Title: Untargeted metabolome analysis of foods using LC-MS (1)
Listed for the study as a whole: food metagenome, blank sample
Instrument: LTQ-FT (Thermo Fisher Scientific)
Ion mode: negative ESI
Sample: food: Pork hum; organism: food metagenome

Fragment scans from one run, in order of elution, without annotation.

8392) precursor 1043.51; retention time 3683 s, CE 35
{477.06, 13} {628.60, 11} {713.68, 116} {884.50, 41} {924.32, 25} {959.46, 20} {972.90, 34} {999.60, 775} {1000.59, 999} {1008.40, 31} {1020.48, 79} {1029.23, 15}.

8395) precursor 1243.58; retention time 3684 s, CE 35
{671.41, 78} {749.54, 165} {785.38, 94} {827.45, 92} {833.60, 74} {851.48, 236} {863.42, 361} {871.42, 128} {881.43, 74} {923.41, 365} {925.51, 159} {949.37, 191} {959.58, 187} {967.47, 999} {977.56, 188} {991.60, 97} {995.56, 833} {1007.53, 78} {1009.32, 597} {1013.57, 740} {1031.61, 220} {1037.52, 176} {1055.59, 461} {1073.44, 128} {1093.53, 632} {1111.65, 77} {1183.66, 315} {1201.56, 614}.

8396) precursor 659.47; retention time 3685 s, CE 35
{189.09, 18} {211.10, 33} {229.13, 44} {293.40, 32} {328.29, 23} {329.24, 999} {341.24, 65} {357.33, 22} {371.44, 67} {432.28, 17} {447.28, 34} {456.42, 38} {477.59, 51} {486.07, 23} {541.38, 23} {562.71, 15} {583.31, 34} {597.43, 25} {601.31, 16} {621.18, 46} {623.14, 17} {627.43, 24} {639.63, 42} {640.56, 15} {641.61, 146} {642.30, 25} {643.90, 36} {649.95, 21}.

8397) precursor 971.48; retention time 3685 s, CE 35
{336.95, 105} {345.55, 129} {439.53, 233} {449.06, 114} {451.51, 621} {471.40, 420} {538.13, 105} {539.47, 663} {555.24, 136} {567.85, 137} {585.33, 287} {611.49, 634} {629.23, 406} {630.21, 219} {645.70, 176} {673.88, 86} {747.25, 363} {765.43, 124} {791.59, 233} {809.35, 341} {810.64, 122} {837.43, 88} {841.52, 178} {873.94, 211} {909.54, 999} {911.68, 196} {926.62, 155} {953.54, 887}.

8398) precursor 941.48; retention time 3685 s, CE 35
{459.52, 49} {460.48, 58} {487.28, 101} {488.46, 49} {527.53, 34} {528.58, 32} {555.55, 82} {556.53, 80} {570.53, 24} {573.60, 110} {574.47, 68} {601.35, 202} {602.50, 174} {617.44, 119} {618.47, 127} {645.47, 966} {646.46, 684} {715.47, 33} {733.53, 63} {734.57, 75} {796.73, 30} {879.50, 768} {880.58, 999} {883.44, 61} {897.52, 146} {898.66, 198} {923.55, 285} {924.59, 176}.

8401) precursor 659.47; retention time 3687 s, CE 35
{211.36, 24} {265.10, 15} {293.17, 42} {316.66, 41} {329.40, 999} {363.12, 11} {383.34, 16} {397.17, 11} {399.28, 56} {425.23, 27} {430.34, 13} {449.35, 16} {499.28, 14} {501.27, 21} {540.35, 14} {541.08, 36} {547.04, 14} {569.34, 25} {580.01, 10} {583.41, 47} {613.05, 65} {615.30, 64} {622.51, 43} {623.23, 14} {641.08, 93} {644.44, 14} {649.80, 51}.

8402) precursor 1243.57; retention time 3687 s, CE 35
{719.35, 80} {791.38, 63} {809.44, 122} {827.52, 113} {845.51, 70} {851.57, 188} {863.37, 130} {869.47, 79} {871.61, 66} {881.49, 128} {923.41, 315} {925.48, 160} {959.64, 185} {965.38, 73} {967.54, 999} {977.68, 135} {995.56, 621} {1009.41, 404} {1013.49, 506} {1031.60, 127} {1051.46, 104} {1055.47, 479} {1073.42, 88} {1093.56, 502} {1141.59, 80} {1159.52, 77} {1183.56, 224} {1201.49, 672}.

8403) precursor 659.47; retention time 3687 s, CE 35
{257.06, 525} {279.34, 288} {300.19, 478} {329.24, 602} {330.45, 235} {356.17, 307} {411.40, 183} {424.40, 189} {430.54, 194} {521.26, 590} {560.20, 334} {564.48, 839} {567.47, 194} {589.36, 313} {595.96, 686} {601.05, 174} {607.80, 185} {612.31, 292} {614.37, 999} {616.28, 167} {617.14, 219} {622.41, 180} {624.23, 338} {638.94, 474} {642.75, 425} {643.49, 172} {646.31, 187} {655.91, 357}.

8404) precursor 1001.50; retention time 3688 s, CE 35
{355.48, 163} {563.77, 76} {569.40, 131} {570.73, 95} {573.44, 409} {759.66, 448} {839.51, 289} {872.48, 319} {903.49, 57} {921.72, 999} {943.60, 60} {950.45, 293} {955.32, 92} {966.80, 104} {969.85, 264} {981.44, 108} {984.16, 363} {985.48, 44}.

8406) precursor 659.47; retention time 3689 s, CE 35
{293.32, 14} {299.33, 11} {311.31, 14} {329.25, 999} {365.23, 22} {372.09, 11} {494.71, 46} {541.34, 44} {559.44, 35} {586.82, 12} {598.60, 11} {613.23, 10} {615.32, 20} {617.42, 28} {623.14, 42} {629.67, 10} {641.24, 101}.

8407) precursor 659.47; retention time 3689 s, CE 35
{190.19, 209} {247.10, 258} {285.36, 168} {306.12, 461} {329.35, 378} {330.36, 98} {333.10, 116} {354.34, 147} {368.41, 227} {403.43, 211} {421.18, 54} {434.19, 49} {462.17, 101} {469.13, 57} {470.98, 95} {485.31, 71} {517.99, 102} {554.33, 225} {564.96, 206} {568.32, 209} {581.56, 209} {610.24, 107} {612.04, 258} {614.20, 999} {614.85, 67} {622.91, 738} {624.43, 114} {631.47, 71}.

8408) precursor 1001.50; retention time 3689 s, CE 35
{547.59, 389} {568.23, 802} {573.46, 210} {603.68, 262} {659.35, 295} {706.77, 188} {737.57, 164} {741.47, 502} {874.20, 163} {878.74, 246} {903.05, 515} {921.68, 919} {937.56, 589} {942.72, 477} {952.59, 862} {969.62, 227} {970.58, 999} {983.18, 451} {983.86, 97}.

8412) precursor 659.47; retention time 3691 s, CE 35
{311.15, 167} {327.00, 135} {328.04, 197} {330.42, 166} {373.14, 122} {414.43, 310} {447.32, 253} {492.38, 694} {525.64, 274} {537.42, 450} {542.00, 724} {553.55, 225} {566.67, 729} {578.60, 266} {598.54, 106} {600.41, 178} {601.54, 257} {614.57, 306} {616.18, 384} {624.50, 211} {638.47, 209} {642.10, 999} {643.59, 754} {650.36, 502}.

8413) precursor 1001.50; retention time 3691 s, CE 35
{409.33, 74} {515.31, 206} {527.33, 89} {615.28, 83} {634.41, 84} {738.05, 119} {758.22, 323} {775.36, 234} {789.72, 231} {839.41, 330} {855.72, 120} {871.62, 207} {903.69, 35} {919.44, 178} {921.68, 514} {941.74, 71} {960.55, 999} {964.86, 236} {965.63, 203}.

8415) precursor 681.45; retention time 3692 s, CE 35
{192.95, 12} {211.06, 18} {229.24, 22} {231.25, 29} {233.10, 143} {249.26, 26} {251.15, 122} {293.24, 16} {311.24, 11} {329.32, 999} {351.29, 328} {663.39, 11}.

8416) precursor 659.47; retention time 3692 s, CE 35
{254.46, 66} {266.28, 95} {269.01, 72} {275.22, 56} {329.20, 89} {331.27, 118} {345.09, 164} {358.40, 67} {392.23, 94} {429.30, 89} {455.49, 205} {457.21, 244} {508.56, 76} {516.28, 118} {517.43, 122} {533.29, 91} {563.56, 180} {581.52, 147} {587.11, 151} {599.24, 318} {600.41, 156} {602.34, 56} {624.73, 122} {625.36, 539} {629.19, 187} {643.24, 999} {644.20, 177} {652.57, 495}.

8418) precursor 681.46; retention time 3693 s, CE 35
{193.12, 13} {211.23, 20} {221.22, 14} {229.26, 17} {231.07, 28} {233.08, 176} {249.20, 32} {251.13, 127} {293.39, 12} {329.27, 999} {351.23, 353}.

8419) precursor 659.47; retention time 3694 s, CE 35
{278.93, 191} {294.57, 217} {299.17, 157} {344.97, 189} {354.38, 356} {358.60, 145} {363.13, 79} {374.35, 178} {385.03, 86} {403.62, 70} {455.89, 206} {481.13, 198} {499.13, 214} {502.51, 341} {522.24, 113} {532.53, 85} {543.51, 122} {545.55, 263} {569.23, 84} {572.58, 189} {599.23, 732} {600.31, 726} {617.19, 536} {623.16, 97} {629.17, 165} {643.32, 999} {644.21, 146}.

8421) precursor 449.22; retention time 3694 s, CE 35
{175.03, 17} {183.11, 90} {184.19, 17} {191.09, 13} {263.06, 15} {293.25, 865} {294.29, 181} {295.35, 47} {296.33, 13} {309.34, 17} {311.32, 20} {321.18, 52} {322.25, 10} {337.27, 12} {339.25, 12} {349.16, 12} {353.38, 24} {357.32, 73} {367.27, 35} {368.22, 14} {373.42, 13} {375.26, 92} {376.23, 20} {383.30, 268} {384.39, 54} {414.09, 12} {431.29, 999} {432.39, 275}.

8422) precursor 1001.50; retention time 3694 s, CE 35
{301.06, 112} {739.76, 880} {840.35, 80} {851.04, 570} {899.67, 999} {904.30, 143} {910.66, 829} {912.68, 307} {922.47, 893} {943.61, 429} {946.52, 137} {958.44, 811} {967.92, 435} {984.51, 96}.

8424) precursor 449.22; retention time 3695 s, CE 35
{175.01, 16} {183.09, 100} {191.09, 14} {263.19, 11} {293.24, 650} {295.28, 36} {309.27, 28} {311.33, 15} {321.25, 38} {349.22, 15} {353.30, 29} {357.37, 80} {367.31, 22} {375.24, 82} {383.35, 209} {391.36, 14} {403.42, 10} {431.29, 999} {432.24, 14}.

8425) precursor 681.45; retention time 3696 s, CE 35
{193.12, 16} {211.20, 17} {229.26, 21} {231.18, 21} {233.17, 158} {249.21, 27} {251.16, 136} {293.33, 16} {329.30, 999} {331.36, 11} {351.29, 294}.

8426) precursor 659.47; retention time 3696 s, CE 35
{211.90, 120} {259.01, 160} {309.28, 204} {311.28, 300} {329.47, 332} {349.54, 188} {371.37, 81} {373.14, 257} {377.67, 154} {397.57, 55} {431.30, 206} {433.29, 128} {481.17, 206} {541.71, 216} {564.89, 411} {579.40, 273} {594.78, 294} {601.58, 487} {609.08, 51} {617.30, 76} {623.27, 268} {625.45, 841} {629.48, 999} {643.38, 976} {644.15, 55} {652.87, 132}.

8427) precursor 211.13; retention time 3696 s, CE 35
{82.91, 12} {151.03, 10} {155.08, 22} {165.11, 32} {167.06, 119} {175.06, 12} {183.17, 999} {193.15, 318}.

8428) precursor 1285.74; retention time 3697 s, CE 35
{629.78, 999} {923.88, 855} {1080.86, 380} {1113.01, 945} {1148.46, 174} {1226.35, 975} {1267.64, 439} {1270.72, 280}.

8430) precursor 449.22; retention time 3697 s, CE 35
{175.05, 30} {183.16, 67} {191.09, 15} {274.34, 16} {293.35, 685} {295.21, 35} {309.40, 18} {311.41, 22} {321.21, 37} {353.41, 21} {357.33, 75} {367.27, 43} {375.25, 79} {383.40, 204} {403.19, 16} {413.12, 11} {431.36, 999}.

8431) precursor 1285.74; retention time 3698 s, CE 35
{847.04, 280} {850.63, 64} {957.64, 72} {1172.50, 999} {1205.29, 135} {1240.31, 597} {1264.77, 880}.

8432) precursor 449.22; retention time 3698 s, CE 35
{175.04, 23} {183.20, 40} {191.16, 23} {293.29, 657} {294.28, 122} {295.31, 33} {309.30, 23} {311.34, 12} {321.11, 33} {337.07, 10} {353.36, 26} {357.36, 77} {358.28, 16} {367.27, 38} {375.28, 75} {376.40, 15} {383.31, 213} {384.40, 51} {414.17, 10} {431.31, 999} {432.37, 232}.

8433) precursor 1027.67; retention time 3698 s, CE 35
{457.41, 16} {467.48, 12} {556.44, 11} {697.50, 999} {713.36, 26} {819.28, 23} {893.51, 11} {907.81, 18} {911.74, 66} {939.28, 18} {953.77, 40} {959.57, 28} {979.46, 13} {981.56, 44} {983.47, 225} {984.65, 51} {991.62, 54} {997.79, 96} {1009.51, 173} {1010.33, 16}.

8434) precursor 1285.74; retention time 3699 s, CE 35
{956.65, 135} {1060.68, 136} {1071.55, 129} {1165.21, 159} {1172.22, 142} {1204.47, 999} {1206.59, 274} {1242.54, 354} {1265.80, 393}.

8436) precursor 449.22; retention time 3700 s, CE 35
{175.00, 27} {183.10, 32} {185.04, 23} {191.02, 22} {293.25, 552} {295.19, 29} {309.25, 20} {311.42, 10} {321.17, 23} {353.16, 22} {357.25, 50} {367.28, 36} {375.32, 56} {383.30, 186} {403.20, 21} {431.26, 999} {432.19, 24}.

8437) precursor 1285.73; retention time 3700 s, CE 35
{650.52, 819} {730.60, 654} {912.96, 242} {953.44, 316} {1023.38, 323} {1024.51, 999} {1227.55, 257} {1266.19, 465} {1267.06, 213}.

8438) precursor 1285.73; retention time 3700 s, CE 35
{614.35, 473} {694.53, 111} {811.42, 213} {934.56, 138} {1086.00, 999} {1224.75, 110} {1227.52, 145} {1236.46, 655} {1250.00, 138}.

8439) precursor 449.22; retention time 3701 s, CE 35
{175.03, 28} {183.13, 33} {185.15, 15} {191.12, 36} {293.28, 640} {294.30, 142} {295.35, 30} {309.34, 26} {311.55, 18} {321.26, 22} {353.34, 19} {357.28, 63} {358.31, 22} {367.26, 24} {375.22, 69} {376.28, 20} {383.31, 194} {384.40, 54} {391.42, 13} {414.24, 17} {431.30, 999} {432.31, 290}.

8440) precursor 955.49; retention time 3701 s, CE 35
{329.44, 44} {330.28, 43} {367.13, 27} {423.47, 218} {451.49, 73} {453.37, 53} {469.58, 61} {471.46, 507} {511.56, 33} {539.45, 347} {567.31, 71} {585.54, 96} {611.38, 154} {629.54, 798} {647.68, 61} {747.52, 404} {765.60, 93} {783.01, 62} {791.74, 74} {809.53, 220} {812.52, 36} {840.53, 38} {875.52, 31} {893.61, 692} {895.66, 39} {911.72, 67} {913.99, 30} {937.44, 999}.

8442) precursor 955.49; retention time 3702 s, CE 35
{391.53, 41} {423.62, 115} {449.53, 37} {451.52, 174} {471.54, 429} {483.29, 63} {511.63, 105} {539.52, 499} {567.55, 111} {585.55, 71} {611.42, 310} {623.06, 45} {625.40, 41} {629.54, 776} {647.52, 71} {721.50, 39} {747.61, 727} {765.51, 154} {791.43, 133} {809.49, 498} {821.57, 67} {825.38, 68} {840.45, 79} {893.44, 955} {910.49, 78} {911.41, 211} {936.90, 115} {937.58, 999}.

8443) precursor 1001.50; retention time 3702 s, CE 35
{635.31, 991} {657.18, 231} {786.54, 265} {841.63, 163} {905.60, 161} {914.38, 304} {923.10, 548} {923.76, 689} {941.80, 613} {943.52, 999} {961.95, 115} {963.12, 219} {985.03, 629} {985.64, 200}.

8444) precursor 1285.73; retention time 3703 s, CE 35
{721.35, 349} {1161.82, 797} {1224.61, 334} {1225.26, 999} {1266.95, 398}.

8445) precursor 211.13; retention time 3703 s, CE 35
{149.21, 14} {155.20, 20} {165.10, 32} {167.09, 112} {175.10, 12} {181.17, 20} {183.11, 999} {193.09, 287}.

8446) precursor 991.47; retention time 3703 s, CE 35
{444.46, 10} {472.39, 17} {490.56, 12} {528.42, 24} {596.57, 14} {911.31, 28} {932.24, 27} {948.03, 12} {955.51, 999} {969.57, 17}.

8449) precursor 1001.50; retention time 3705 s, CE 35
{515.22, 439} {651.80, 555} {684.30, 399} {736.45, 102} {760.36, 296} {878.92, 447} {880.43, 213} {895.40, 548} {921.70, 525} {927.64, 179} {940.88, 68} {961.64, 255} {967.00, 712} {972.77, 999} {982.67, 85} {987.99, 542}.

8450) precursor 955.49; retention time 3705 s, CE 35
{329.53, 50} {423.46, 144} {427.10, 30} {439.16, 39} {451.48, 111} {469.46, 75} {471.41, 424} {472.02, 37} {481.70, 32} {539.42, 581} {541.22, 66} {567.52, 58} {585.38, 88} {611.35, 171} {629.52, 618} {647.54, 45} {675.62, 47} {747.51, 864} {748.44, 32} {764.84, 47} {765.63, 121} {791.78, 46} {809.43, 302} {840.60, 39} {893.55, 899} {911.76, 60} {937.51, 999} {946.58, 29}.

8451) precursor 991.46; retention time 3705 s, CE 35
{467.79, 11} {489.28, 19} {490.57, 21} {511.43, 10} {722.97, 15} {724.77, 20} {749.71, 14} {910.48, 22} {931.36, 12} {932.46, 21} {955.55, 999} {959.37, 15} {966.20, 10} {972.25, 22}.

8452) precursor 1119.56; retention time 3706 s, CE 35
{383.12, 45} {425.40, 31} {437.37, 57} {525.54, 212} {545.43, 36} {553.63, 15} {597.45, 93} {615.39, 15} {633.53, 45} {642.66, 22} {643.32, 87} {733.39, 32} {789.32, 31} {795.52, 72} {817.57, 13} {877.92, 12} {895.65, 18} {956.74, 25} {957.54, 49} {958.46, 23} {1057.49, 45} {1075.63, 16} {1083.58, 31} {1095.67, 50} {1097.01, 23} {1100.40, 17} {1101.50, 999} {1102.15, 33}.

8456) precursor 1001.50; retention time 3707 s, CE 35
{370.97, 258} {677.53, 531} {738.56, 450} {776.67, 578} {822.62, 313} {841.60, 277} {865.22, 96} {905.72, 271} {908.99, 182} {923.40, 999} {944.60, 170} {985.58, 468} {986.54, 239}.

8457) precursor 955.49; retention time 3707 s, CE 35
{423.15, 88} {439.46, 97} {451.40, 153} {452.50, 77} {465.18, 46} {471.30, 297} {472.41, 172} {539.48, 378} {540.45, 144} {567.41, 96} {585.62, 63} {586.57, 96} {611.38, 69} {612.42, 85} {629.44, 597} {630.54, 341} {747.51, 457} {748.54, 192} {765.50, 98} {766.57, 70} {791.70, 59} {809.50, 214} {810.53, 166} {893.49, 741} {894.46, 550} {915.73, 64} {937.42, 999} {938.46, 566}.

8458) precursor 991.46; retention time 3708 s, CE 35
{519.92, 22} {528.18, 13} {631.51, 12} {891.48, 11} {911.59, 11} {930.50, 13} {932.28, 19} {955.50, 999} {956.11, 21} {973.65, 11}.

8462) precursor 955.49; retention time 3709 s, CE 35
{395.10, 53} {423.51, 114} {451.38, 94} {452.34, 94} {465.34, 88} {469.45, 77} {471.51, 246} {472.53, 116} {539.48, 440} {540.52, 148} {586.40, 51} {611.35, 146} {629.51, 562} {630.44, 264} {747.39, 441} {748.48, 424} {765.60, 131} {766.56, 61} {792.57, 55} {809.59, 245} {810.55, 150} {822.75, 47} {893.45, 919} {894.53, 384} {897.49, 45} {911.44, 60} {937.52, 999} {938.53, 515}.

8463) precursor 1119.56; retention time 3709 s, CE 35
{383.18, 55} {437.78, 20} {525.42, 272} {545.32, 23} {597.36, 90} {615.19, 22} {633.60, 17} {643.36, 74} {733.47, 48} {795.54, 52} {939.62, 26} {957.72, 151} {1031.55, 17} {1036.97, 14} {1057.49, 55} {1059.95, 17} {1075.70, 13} {1083.81, 19} {1101.53, 999}.

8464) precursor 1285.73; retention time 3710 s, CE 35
{918.41, 69} {981.63, 82} {995.44, 74} {1158.56, 269} {1206.99, 348} {1253.09, 167} {1269.01, 999}.

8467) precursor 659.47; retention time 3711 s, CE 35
{192.76, 13} {211.13, 13} {229.29, 18} {243.07, 23} {271.30, 17} {315.27, 13} {329.29, 999} {383.41, 12} {399.26, 21} {403.04, 15} {405.15, 22} {415.10, 17} {464.22, 14} {473.33, 10} {496.84, 16} {541.48, 28} {561.24, 52} {569.20, 11} {622.42, 201} {623.42, 103} {626.80, 40} {628.18, 13} {640.75, 47} {641.63, 39}.
